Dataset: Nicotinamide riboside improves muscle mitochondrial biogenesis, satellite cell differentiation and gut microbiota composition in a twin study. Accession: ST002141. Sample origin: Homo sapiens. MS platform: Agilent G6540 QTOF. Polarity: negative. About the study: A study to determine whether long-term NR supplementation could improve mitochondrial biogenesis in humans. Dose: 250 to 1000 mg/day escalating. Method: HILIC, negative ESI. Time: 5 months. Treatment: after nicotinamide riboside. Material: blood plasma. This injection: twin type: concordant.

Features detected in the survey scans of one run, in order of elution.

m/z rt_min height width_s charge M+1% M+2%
71.014 5.44 1.2e3 18 - - -
373.001 5.44 1.0e3 4 - - -
544.994 5.44 1.0e3 12 - - -
515.000 5.44 1.0e3 11 - - -
535.000 5.44 8.6e2 17 - - -
555.004 5.44 8.2e2 21 - - -
452.992 5.44 8.1e2 8 - - -
226.995 5.45 1.3e3 24 - - -
771.003 5.45 9.2e2 35 - - -
312.992 5.45 9.1e2 6 - - -
488.996 5.45 9.0e2 13 - - -
504.999 5.45 8.7e2 12 - - -
280.986 5.45 8.3e2 4 - - -
344.989 5.46 1.0e3 4 - - -
522.998 5.46 9.6e2 19 - - -
254.990 5.46 9.3e2 24 - - -
274.995 5.46 9.2e2 20 - - -
350.997 5.47 1.3e3 12 - - -
482.996 5.47 1.0e3 22 - - -
499.004 5.47 9.3e2 4 - - -
180.974 5.47 9.1e2 4 - - -
677.005 5.47 9.0e2 18 - - -
582.997 5.47 8.6e2 10 - - -
426.986 5.47 8.3e2 18 - - -
496.997 5.48 8.8e2 23 - - -
576.995 5.48 8.6e2 15 - - -
356.992 5.49 1.1e3 10 - - -
470.992 5.49 1.1e3 13 - - -
517.001 5.49 8.7e2 14 - - -
633.003 5.49 8.2e2 18 - - -
556.991 5.49 8.1e2 10 - - -
676.997 5.50 8.8e2 5 - - -
406.990 5.51 1.1e3 4 - - -
418.001 5.51 9.4e2 4 - - -
859.003 5.51 8.2e2 8 - - -
259.983 5.52 1.1e3 3 - - -
338.994 5.52 1.1e3 5 - - -
600.994 5.52 8.3e2 6 - - -
474.992 5.52 8.1e2 9 - - -
458.995 5.53 1.2e3 3 - - -
434.995 5.54 9.4e2 40 - - -
502.996 5.54 8.2e2 14 - - -
314.991 5.56 1.0e3 9 - - -
586.998 5.56 8.7e2 9 - - -
644.998 5.57 9.0e2 29 - - -
322.999 5.57 8.7e2 4 - - -
376.991 5.58 1.1e3 10 - - -
318.983 5.59 1.0e3 5 - - -
350.991 5.59 8.2e2 10 - - -
487.000 5.60 8.5e2 4 - - -
240.991 5.61 9.6e2 12 - - -
518.996 5.65 9.1e2 21 - - -
584.999 5.65 9.0e2 12 - - -
396.999 5.65 8.1e2 4 - - -
498.998 5.66 9.8e2 6 - - -
580.997 5.66 9.0e2 20 - - -
490.995 5.67 9.8e2 25 - - -
434.992 5.67 8.7e2 6 - - -
290.987 5.67 8.4e2 7 - - -
354.988 5.67 8.3e2 6 - - -
280.984 5.67 8.2e2 7 - - -
344.984 5.70 1.1e3 16 - - -
259.000 5.70 8.8e2 17 - - -
318.986 5.71 1.2e3 6 - - -
416.999 5.71 9.1e2 12 - - -
508.989 5.71 8.4e2 6 - - -
448.998 5.71 8.2e2 25 - - -
487.000 5.72 9.3e2 9 - - -
502.999 5.73 9.6e2 12 - - -
436.998 5.73 8.8e2 10 - - -
596.996 5.73 8.2e2 22 - - -
416.993 5.74 8.8e2 20 - - -
813.000 5.74 8.5e2 23 - - -
470.991 5.75 9.3e2 8 - - -
430.993 5.75 8.7e2 13 - - -
341.001 5.76 1.0e3 12 - - -
466.997 5.76 8.2e2 9 - - -
356.995 5.77 1.2e3 12 - - -
458.991 5.78 1.0e3 9 - - -
524.996 5.78 9.2e2 28 - - -
380.988 5.78 8.8e2 6 - - -
350.996 5.78 8.8e2 9 - - -
392.992 5.78 8.1e2 16 - - -
338.991 5.79 1.1e3 9 - - -
422.999 5.79 1.1e3 16 - - -
566.996 5.79 1.1e3 6 - - -
522.999 5.79 1.1e3 24 - - -
432.995 5.79 1.0e3 21 - - -
394.989 5.79 1.0e3 16 - - -
370.996 5.79 9.8e2 4 - - -
450.995 5.79 9.6e2 17 - - -
250.995 5.79 9.5e2 15 - - -
228.991 5.79 9.4e2 2 - - -
510.997 5.79 9.4e2 10 - - -
180.989 5.79 9.3e2 12 - - -
373.003 5.79 9.1e2 5 - - -
707.003 5.79 9.0e2 10 - - -
322.994 5.79 8.9e2 16 - - -
488.995 5.79 8.7e2 14 - - -
132.868 5.79 8.4e2 4 - - -
546.996 5.79 8.4e2 7 - - -
556.997 5.79 8.3e2 45 - - -
135.030 5.80 1.2e3 6 - - -
604.999 5.80 1.1e3 12 - - -
386.993 5.80 1.0e3 10 - - -
296.996 5.80 9.8e2 11 - - -
368.992 5.80 9.3e2 11 - - -
400.994 5.80 9.1e2 15 - - -
665.003 5.80 8.6e2 26 - - -
661.002 5.80 8.4e2 17 - - -
460.998 5.80 8.4e2 32 - - -
312.989 5.80 8.2e2 6 - - -
709.008 5.80 8.1e2 13 - - -
472.997 5.81 9.9e2 9 - - -
614.996 5.81 8.6e2 18 - - -
481.002 5.81 8.5e2 6 - - -
592.988 5.81 8.1e2 6 - - -
396.993 5.82 1.2e3 23 - - -
340.995 5.82 9.5e2 4 - - -
578.996 5.82 8.5e2 38 - - -
354.994 5.83 9.3e2 13 - - -
284.996 5.83 8.4e2 10 - - -
440.992 5.84 9.7e2 6 - - -
693.008 5.85 1.0e3 20 - - -
456.990 5.85 9.6e2 6 - - -
494.995 5.85 9.5e2 24 - - -
420.998 5.85 9.4e2 14 - - -
520.997 5.85 9.2e2 31 - - -
549.001 5.85 9.2e2 13 - - -
564.996 5.86 9.7e2 15 - - -
647.008 5.86 8.6e2 6 - - -
434.996 5.86 8.2e2 13 - - -
428.989 5.87 9.9e2 4 - - -
482.999 5.87 9.2e2 17 - - -
706.995 5.87 8.7e2 6 - - -
338.998 5.87 8.3e2 9 - - -
430.997 5.89 1.1e3 13 - - -
376.990 5.91 1.1e3 21 - - -
532.998 5.91 9.0e2 49 - - -
352.988 5.91 8.5e2 8 - - -
324.993 5.92 1.0e3 6 - - -
400.990 5.92 8.4e2 5 - - -
468.993 5.92 8.2e2 28 - - -
550.997 5.92 8.0e2 18 - - -
390.997 5.93 1.2e3 23 - - -
500.995 5.93 9.4e2 21 - - -
536.997 5.93 9.3e2 20 - - -
336.994 5.93 8.9e2 18 - - -
569.001 5.93 8.1e2 32 - - -
418.990 5.94 1.1e3 11 - - -
454.997 5.94 1.0e3 20 - - -
502.995 5.94 9.9e2 35 - - -
298.996 5.94 9.4e2 5 - - -
346.996 5.94 8.9e2 15 - - -
678.997 5.94 8.7e2 15 - - -
432.999 5.95 9.8e2 4 - - -
258.999 5.95 9.5e2 9 - - -
202.997 5.95 9.1e2 15 - - -
492.997 5.95 9.0e2 9 - - -
388.999 5.96 1.1e3 20 - - -
450.997 5.96 9.1e2 13 - - -
384.997 5.96 9.0e2 5 - - -
687.000 5.96 8.9e2 17 - - -
344.989 5.96 8.8e2 6 - - -
452.991 5.96 8.8e2 10 - - -
486.999 5.96 8.6e2 4 - - -
668.998 5.96 8.3e2 18 - - -
382.999 5.96 8.0e2 12 - - -
473.001 5.98 8.9e2 12 - - -
514.999 5.98 8.6e2 5 - - -
402.998 5.98 8.5e2 11 - - -
366.992 5.98 8.5e2 13 - - -
340.997 5.98 8.1e2 7 - - -
374.991 5.99 1.2e3 42 - - -
652.997 5.99 9.5e2 11 - - -
354.997 5.99 8.8e2 4 - - -
572.995 5.99 8.7e2 29 - - -
743.006 6.00 8.1e2 6 - - -
530.993 6.01 9.8e2 28 - - -
550.986 6.01 9.6e2 6 - - -
484.997 6.01 9.2e2 19 - - -
510.997 6.02 8.2e2 8 - - -
392.993 6.02 8.2e2 18 - - -
372.993 6.03 8.6e2 4 - - -
406.994 6.04 1.2e3 22 - - -
318.985 6.04 1.1e3 15 - - -
326.989 6.04 1.0e3 7 - - -
528.993 6.04 8.3e2 9 - - -
488.998 6.04 8.1e2 12 - - -
268.987 6.05 1.2e3 66 - - -
226.994 6.05 9.8e2 7 - - -
516.999 6.05 8.7e2 9 - - -
504.997 6.06 1.0e3 34 - - -
286.979 6.06 9.1e2 4 - - -
719.003 6.06 8.3e2 59 - - -
540.994 6.07 1.1e3 21 - - -
801.007 6.07 8.3e2 35 - - -
336.990 6.07 8.0e2 4 - - -
420.996 6.08 1.0e3 24 - - -
394.991 6.08 9.7e2 8 - - -
480.990 6.08 8.8e2 4 - - -
228.990 6.08 8.6e2 8 - - -
370.995 6.08 8.3e2 11 - - -
677.000 6.08 8.1e2 32 - - -
366.997 6.08 8.1e2 13 - - -
582.995 6.09 8.9e2 12 - - -
611.001 6.09 8.1e2 21 - - -
358.996 6.11 1.0e3 19 - - -
487.003 6.11 9.2e2 8 - - -
537.003 6.11 8.4e2 9 - - -
508.995 6.11 8.3e2 17 - - -
456.995 6.12 1.1e3 18 - - -
598.998 6.12 8.3e2 38 - - -
440.996 6.13 1.2e3 56 - - -
486.994 6.13 8.8e2 7 - - -
744.999 6.14 8.8e2 21 - - -
318.984 6.15 1.0e3 6 - - -
372.991 6.15 8.7e2 8 - - -
602.994 6.15 8.4e2 5 - - -
600.994 6.15 8.2e2 31 - - -
648.996 6.16 8.1e2 29 - - -
374.989 6.18 1.1e3 33 - - -
514.996 6.19 1.1e3 9 - - -
386.992 6.19 8.3e2 31 - - -
500.996 6.20 8.9e2 17 - - -
506.998 6.20 8.2e2 25 - - -
483.001 6.21 9.8e2 5 - - -
687.003 6.21 9.1e2 7 - - -
294.985 6.22 1.1e3 23 - - -
560.998 6.22 9.9e2 7 - - -
384.996 6.22 9.1e2 12 - - -
299.919 6.22 8.9e2 13 - - -
340.999 6.23 9.5e2 10 - - -
352.985 6.23 8.9e2 4 - - -
376.990 6.24 1.0e3 21 - - -
1033.989 6.24 1.0e3 17 1 47 -
698.999 6.24 9.3e2 12 - - -
400.997 6.24 8.8e2 10 - - -
364.988 6.24 8.6e2 9 - - -
619.005 6.24 8.4e2 13 - - -
490.996 6.25 1.0e3 23 - - -
433.000 6.25 1.0e3 12 - - -
281.036 6.25 9.9e2 6 - - -
322.995 6.25 9.5e2 2 - - -
338.996 6.25 9.5e2 23 - - -
467.000 6.25 9.1e2 11 - - -
451.001 6.25 9.1e2 7 - - -
456.989 6.25 9.0e2 4 - - -
346.996 6.25 8.8e2 15 - - -
567.007 6.25 8.5e2 10 - - -
468.995 6.25 8.5e2 10 - - -
891.009 6.25 8.3e2 17 - - -
381.101 6.26 1.1e3 3 - - -
203.019 6.26 1.1e3 3 - - -
422.999 6.26 1.0e3 8 - - -
314.990 6.26 1.0e3 13 - - -
458.992 6.26 1.0e3 28 - - -
394.989 6.26 9.9e2 13 - - -
522.996 6.26 9.7e2 25 - - -
581.000 6.26 9.2e2 34 - - -
749.011 6.26 9.0e2 7 - - -
496.999 6.26 9.0e2 26 - - -
582.994 6.26 8.4e2 11 - - -
659.003 6.26 8.3e2 10 - - -
480.998 6.26 8.3e2 26 - - -
308.998 6.27 1.2e3 28 - - -
358.994 6.27 1.1e3 11 - - -
334.994 6.27 1.0e3 13 - - -
314.994 6.27 1.0e3 4 - - -
438.995 6.27 9.6e2 20 - - -
665.008 6.27 9.5e2 9 - - -
637.001 6.27 9.3e2 20 - - -
230.989 6.27 9.3e2 15 - - -
470.991 6.27 9.1e2 15 - - -
463.002 6.27 9.1e2 2 - - -
551.001 6.27 9.1e2 12 - - -
669.004 6.27 8.8e2 14 - - -
280.992 6.27 8.2e2 4 - - -
426.995 6.27 8.2e2 7 - - -
490.998 6.27 8.1e2 4 - - -
212.997 6.27 8.1e2 6 - - -
326.991 6.28 1.2e3 24 - - -
417.000 6.28 1.1e3 8 - - -
332.998 6.28 1.0e3 9 - - -
422.995 6.28 1.0e3 7 - - -
486.999 6.28 1.0e3 10 - - -
584.997 6.28 9.8e2 39 - - -
555.000 6.28 9.7e2 29 - - -
368.990 6.28 9.5e2 12 - - -
448.996 6.28 8.9e2 7 - - -
647.003 6.28 8.4e2 31 - - -
530.997 6.28 8.3e2 19 - - -
608.995 6.28 8.3e2 15 - - -
536.996 6.29 9.8e2 12 - - -
622.992 6.29 8.4e2 10 - - -
304.991 6.30 9.6e2 10 - - -
660.999 6.31 9.4e2 6 - - -
861.009 6.31 9.0e2 8 - - -
488.993 6.31 8.8e2 13 - - -
572.996 6.31 8.5e2 24 - - -
398.994 6.32 9.2e2 4 - - -
528.997 6.32 8.8e2 18 - - -
432.992 6.32 8.4e2 7 - - -
370.994 6.32 8.0e2 17 - - -
600.998 6.33 8.1e2 5 - - -
380.993 6.34 8.8e2 7 - - -
563.000 6.34 8.4e2 25 - - -
372.991 6.35 1.0e3 4 - - -
466.994 6.35 1.0e3 20 - - -
623.000 6.35 9.2e2 24 - - -
470.998 6.35 8.6e2 8 - - -
286.989 6.35 8.1e2 17 - - -
382.996 6.36 1.1e3 24 - - -
318.986 6.36 9.6e2 9 - - -
378.998 6.36 9.4e2 17 - - -
94.996 6.36 8.4e2 7 - - -
131.046 6.37 1.3e3 2 - - -
516.997 6.37 9.7e2 40 - - -
450.995 6.37 9.1e2 4 - - -
423.006 6.37 8.2e2 5 - - -
452.994 6.38 1.1e3 13 - - -
374.995 6.38 9.9e2 13 - - -
454.997 6.38 8.6e2 20 - - -
384.997 6.38 8.3e2 6 - - -
710.999 6.39 1.0e3 28 - - -
1057.999 6.39 9.3e2 9 - - -
467.000 6.40 9.2e2 20 - - -
285.000 6.40 8.6e2 9 - - -
291.084 6.41 1.1e3 5 - - -
1405.016 6.41 9.5e2 6 1 67 -
400.995 6.41 9.2e2 13 - - -
1057.002 6.41 8.7e2 11 - - -
548.992 6.41 8.3e2 5 - - -
687.006 6.43 9.8e2 37 - - -
410.990 6.43 9.0e2 21 - - -
534.995 6.44 9.1e2 29 - - -
346.000 6.44 8.9e2 7 - - -
480.988 6.45 9.9e2 16 - - -
308.996 6.45 8.8e2 2 - - -
434.998 6.45 8.8e2 12 - - -
514.997 6.45 8.2e2 8 - - -
346.995 6.45 8.2e2 6 - - -
342.998 6.46 1.1e3 4 - - -
711.993 6.46 1.0e3 12 - - -
1080.987 6.46 8.7e2 10 - - -
226.993 6.47 9.8e2 12 - - -
390.997 6.47 9.7e2 37 - - -
432.996 6.47 9.2e2 25 - - -
711.983 6.47 8.8e2 6 - - -
713.998 6.47 8.5e2 11 - - -
456.993 6.48 8.9e2 9 - - -
597.001 6.48 8.5e2 16 - - -
188.982 6.48 8.3e2 20 - - -
358.999 6.49 9.7e2 7 - - -
449.002 6.49 8.2e2 4 - - -
472.999 6.50 1.0e3 33 - - -
256.988 6.50 9.8e2 7 - - -
259.000 6.50 9.4e2 29 - - -
342.990 6.50 8.8e2 23 - - -
512.996 6.51 8.7e2 10 - - -
526.998 6.51 8.6e2 15 - - -
505.000 6.52 9.6e2 13 - - -
616.997 6.52 9.6e2 57 - - -
532.997 6.52 9.5e2 41 - - -
324.995 6.52 9.1e2 7 - - -
809.003 6.52 8.9e2 6 - - -
254.986 6.52 8.7e2 5 - - -
462.998 6.52 8.6e2 10 - - -
320.997 6.53 8.5e2 13 - - -
779.005 6.53 8.5e2 18 - - -
498.996 6.53 8.1e2 42 - - -
408.994 6.54 1.2e3 56 - - -
618.992 6.54 8.1e2 4 - - -
590.997 6.55 9.1e2 26 - - -
659.001 6.55 9.0e2 13 - - -
562.992 6.55 8.5e2 9 - - -
404.993 6.55 8.4e2 17 - - -
448.995 6.55 8.4e2 6 - - -
452.992 6.55 8.3e2 8 - - -
368.993 6.56 1.1e3 28 - - -
306.994 6.56 1.0e3 18 - - -
176.998 6.56 9.4e2 13 - - -
540.997 6.56 8.8e2 9 - - -
294.987 6.56 8.8e2 11 - - -
604.999 6.56 8.5e2 17 - - -
384.992 6.56 8.1e2 16 - - -
230.988 6.56 8.1e2 28 - - -
528.994 6.57 9.5e2 13 - - -
450.997 6.57 9.1e2 14 - - -
524.993 6.57 8.6e2 4 - - -
438.998 6.57 8.4e2 12 - - -
587.000 6.58 8.6e2 28 - - -
492.998 6.58 8.1e2 6 - - -
244.990 6.59 1.2e3 10 - - -
236.982 6.59 9.9e2 9 - - -
392.990 6.59 9.7e2 26 - - -
220.988 6.59 9.4e2 21 - - -
394.990 6.59 8.6e2 6 - - -
426.986 6.60 1.2e3 18 - - -
506.991 6.60 9.2e2 15 - - -
